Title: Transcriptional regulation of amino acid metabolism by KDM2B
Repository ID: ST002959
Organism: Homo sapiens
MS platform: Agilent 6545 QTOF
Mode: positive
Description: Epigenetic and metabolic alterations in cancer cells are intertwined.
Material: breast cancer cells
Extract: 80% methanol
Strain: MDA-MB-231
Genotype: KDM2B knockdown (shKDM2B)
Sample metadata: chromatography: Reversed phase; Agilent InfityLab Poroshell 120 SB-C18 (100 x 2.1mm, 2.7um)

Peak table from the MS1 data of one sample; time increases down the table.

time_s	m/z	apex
698	162.989	1.6e5
699	769.150	1.5e5
701	211.180	1.5e5
701	144.065	1.5e5
703	217.143	4.9e5
703	203.127	3.8e5
703	788.198	3.6e5
703	787.949	2.7e5
703	1020.732	2.4e5
703	220.154	2.0e5
703	248.185	2.0e5
703	630.759	1.6e5
704	1020.934	1.8e5
704	1021.133	1.7e5
704	177.091	2.4e5
704	408.259	1.8e5
704	380.227	1.6e5
705	197.165	4.8e5
705	691.378	3.0e5
705	97.101	2.8e5
705	1036.565	1.9e5
706	211.096	2.9e5
707	153.091	1.5e5
708	375.243	4.9e5
708	599.548	2.6e5
708	749.480	2.1e5
708	858.944	1.6e5
708	144.138	4.5e5
708	288.217	2.5e5
708	318.191	1.8e5
708	234.169	1.7e5
709	271.190	1.9e5
710	266.196	3.3e5
710	143.106	3.1e5
710	167.022	2.8e5
710	294.227	1.9e5
710	249.169	1.7e5
710	695.431	1.7e5
711	157.133	2.3e5
713	244.190	1.0e6
